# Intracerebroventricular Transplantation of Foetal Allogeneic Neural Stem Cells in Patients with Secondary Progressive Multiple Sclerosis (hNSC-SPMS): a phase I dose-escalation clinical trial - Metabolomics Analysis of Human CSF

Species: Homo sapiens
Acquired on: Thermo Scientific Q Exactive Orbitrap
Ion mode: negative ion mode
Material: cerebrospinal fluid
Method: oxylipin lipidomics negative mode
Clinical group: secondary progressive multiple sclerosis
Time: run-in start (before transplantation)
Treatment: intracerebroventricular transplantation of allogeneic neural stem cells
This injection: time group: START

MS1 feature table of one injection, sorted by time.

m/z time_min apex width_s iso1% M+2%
165.843 0.84 4.7e4 3 - -
259.816 0.84 4.2e4 6 - -
276.833 0.84 3.4e4 2 - -
241.063 0.84 2.4e4 4 - -
191.860 0.84 2.2e4 1 - -
293.045 0.84 2.2e4 2 - -
129.866 0.84 1.3e5 6 - -
221.842 0.84 6.3e4 4 - -
161.875 0.84 5.1e4 5 - -
142.875 0.84 3.3e4 4 - -
128.877 0.84 3.0e4 2 - -
286.862 0.84 2.4e4 2 - -
225.031 0.84 2.3e4 3 - -
243.790 0.84 2.2e4 2 - -
123.877 0.85 7.2e4 7 - -
159.859 0.85 5.9e4 4 - -
221.834 0.85 4.8e4 2 - -
126.880 0.85 4.7e4 3 - -
221.825 0.85 3.0e4 3 - -
587.978 0.85 2.9e4 2 - -
623.955 0.85 2.9e4 2 - -
223.831 0.85 2.8e4 2 - -
187.873 0.85 2.5e4 2 - -
218.874 0.85 2.3e4 3 - -
223.822 0.85 2.0e4 2 - -
145.086 0.85 2.0e4 2 - -
132.966 0.86 7.1e4 6 - -
199.873 0.86 4.3e4 2 - -
215.868 0.86 4.2e4 2 - -
585.981 0.86 3.7e4 2 - -
201.870 0.86 2.9e4 2 - -
217.952 0.87 6.2e4 1 - -
333.963 0.88 3.1e5 2 - -
215.886 0.88 3.0e5 5 - -
122.893 0.88 2.7e5 10 - -
242.067 0.88 2.6e5 2 - -
365.136 0.88 2.3e5 2 - -
285.073 0.88 2.3e5 2 - -
132.867 0.88 2.1e5 4 - -
260.078 0.88 2.1e5 2 - -
203.014 0.88 2.1e5 2 - -
185.993 0.88 2.1e5 2 - -
245.983 0.88 2.0e5 2 - -
240.049 0.88 1.9e5 2 - -
303.084 0.88 1.8e5 2 - -
130.050 0.88 1.8e5 2 - -
218.103 0.88 1.8e5 2 - -
199.941 0.88 1.8e5 36 - -
119.034 0.88 1.7e5 7 - -
187.977 0.88 1.7e5 2 - -
151.025 0.88 1.7e5 2 - -
173.009 0.88 1.7e5 3 - -
202.072 0.88 1.6e5 2 - -
551.148 0.88 1.6e5 2 39 -
180.066 0.88 1.5e5 2 - -
123.901 0.88 1.4e5 17 - -
282.060 0.88 1.3e5 2 - -
133.049 0.88 1.3e5 2 - -
325.066 0.88 1.3e5 2 - -
103.919 0.88 1.3e5 41 - -
267.074 0.88 1.3e5 2 - -
243.062 0.88 1.3e5 2 - -
313.053 0.88 1.2e5 2 - -
232.976 0.88 1.2e5 2 - -
375.026 0.88 1.2e5 2 - -
160.061 0.88 1.2e5 2 - -
235.974 0.88 1.2e5 2 - -
409.011 0.88 1.2e5 1 - -
187.022 0.88 1.1e5 4 - -
205.035 0.88 1.1e5 2 - -
161.961 0.88 1.1e5 41 - -
180.917 0.88 1.0e5 4 - -
243.968 0.88 9.4e4 2 - -
124.890 0.88 9.1e4 13 - -
208.983 0.88 9.1e4 4 - -
252.980 0.88 8.9e4 3 - -
289.973 0.88 8.6e4 2 - -
263.009 0.88 8.3e4 3 - -
269.942 0.88 7.8e4 3 - -
279.039 0.88 7.6e4 2 - -
142.050 0.88 7.3e4 4 - -
257.076 0.88 6.7e4 4 - -
187.990 0.88 6.3e4 2 - -
325.016 0.88 6.1e4 4 - -
144.066 0.88 6.0e4 3 - -
457.941 0.88 5.9e4 4 - -
173.962 0.88 5.8e4 2 - -
234.976 0.88 5.4e4 2 - -
440.059 0.88 5.3e4 2 - -
114.935 0.88 5.3e4 3 - -
347.885 0.88 5.2e4 2 - -
303.034 0.88 4.7e4 2 - -
479.923 0.88 4.5e4 4 - -
116.034 0.88 4.4e4 2 - -
311.956 0.88 4.2e4 2 - -
432.126 0.88 4.2e4 3 - -
234.915 0.88 4.1e4 1 - -
169.899 0.88 3.9e4 5 - -
143.950 0.88 3.7e4 2 - -
260.994 0.88 3.6e4 2 - -
267.945 0.88 3.4e4 2 - -
413.904 0.88 1.5e5 4 - -
130.086 0.88 1.4e5 2 - -
134.864 0.88 1.1e5 4 - -
230.013 0.88 1.0e5 2 - -
258.997 0.88 9.8e4 2 - -
154.927 0.88 9.6e4 14 - -
171.946 0.88 9.5e4 3 - -
371.011 0.88 8.6e4 2 - -
276.086 0.88 8.1e4 2 - -
316.956 0.88 7.5e4 2 - -
111.019 0.88 7.4e4 21 - -
326.984 0.88 7.2e4 3 - -
213.001 0.88 7.0e4 8 - -
261.041 0.88 6.6e4 2 - -
467.959 0.88 6.4e4 2 - -
222.030 0.88 6.2e4 3 - -
292.943 0.88 6.2e4 2 - -
173.046 0.88 5.9e4 7 - -
381.040 0.88 5.9e4 2 - -
136.862 0.88 5.8e4 4 - -
318.953 0.88 5.5e4 2 - -
271.940 0.88 5.3e4 3 - -
207.923 0.88 5.3e4 6 - -
335.961 0.88 5.0e4 5 - -
155.045 0.88 5.0e4 10 - -
471.863 0.88 5.0e4 3 - -
347.979 0.88 4.3e4 4 - -
415.901 0.88 4.2e4 3 - -
237.002 0.88 4.2e4 2 - -
247.044 0.88 4.1e4 3 - -
155.951 0.88 3.8e4 4 - -
423.933 0.88 3.8e4 8 - -
269.026 0.88 3.8e4 2 - -
134.046 0.88 3.7e4 132 - -
229.902 0.88 3.7e4 2 - -
208.973 0.88 3.5e4 3 - -
163.051 0.88 3.5e4 16 - -
129.029 0.88 3.4e4 14 - -
384.942 0.88 3.4e4 2 - -
262.900 0.88 3.4e4 3 - -
257.900 0.88 3.3e4 7 - -
148.967 0.88 3.3e4 3 - -
473.859 0.88 3.2e4 2 - -
196.072 0.88 3.0e4 7 - -
192.917 0.88 2.8e4 7 - -
250.976 0.88 2.8e4 3 - -
142.061 0.88 2.7e4 2 - -
160.998 0.89 3.0e5 3 - -
181.918 0.89 2.0e5 4 - -
179.056 0.89 1.6e5 4 - -
162.995 0.89 1.1e5 3 - -
139.050 0.89 1.0e5 23 - -
137.035 0.89 1.0e5 20 - -
166.061 0.89 9.8e4 25 - -
154.061 0.89 8.6e4 21 - -
198.924 0.89 7.5e4 4 - -
217.883 0.89 7.5e4 8 - -
177.022 0.89 7.5e4 3 - -
183.915 0.89 7.3e4 4 - -
369.961 0.89 7.1e4 4 - -
204.941 0.89 6.3e4 3 - -
192.936 0.89 6.2e4 4 - -
227.905 0.89 5.4e4 4 - -
322.856 0.89 4.8e4 3 - -
121.896 0.89 4.7e4 4 - -
206.938 0.89 4.6e4 3 - -
145.966 0.89 4.4e4 37 - -
320.859 0.89 4.0e4 4 - -
264.898 0.89 3.1e4 3 - -
272.930 0.89 2.9e4 4 - -
182.946 0.89 2.8e4 4 - -
207.088 0.90 4.4e4 33 - -
150.030 0.90 4.1e4 11 - -
195.934 0.90 4.1e4 3 - -
182.916 0.90 4.1e4 4 - -
217.895 0.90 4.0e4 4 - -
120.019 0.90 3.9e4 23 - -
337.013 0.90 3.4e4 2 - -
137.046 0.90 3.3e4 15 - -
229.069 0.90 1.6e5 6 - -
180.920 0.90 9.0e4 4 - -
135.055 0.90 8.9e4 67 - -
166.835 0.90 7.1e4 4 - -
113.034 0.90 6.5e4 62 - -
112.039 0.90 6.2e4 114 - -
210.950 0.90 3.9e4 7 - -
217.072 0.90 3.8e4 7 - -
168.832 0.90 3.8e4 3 - -
151.061 0.90 3.7e4 29 - -
151.070 0.90 2.7e4 67 - -
171.027 0.91 1.1e5 151 - -
116.024 0.91 7.4e4 66 - -
227.054 0.91 7.3e4 3 - -
282.958 0.91 3.9e4 5 - -
188.057 0.91 2.6e4 3 - -
208.953 0.92 8.6e4 9 - -
172.998 0.92 7.6e4 4 - -
120.898 0.92 5.4e4 7 - -
125.891 0.92 5.0e4 9 - -
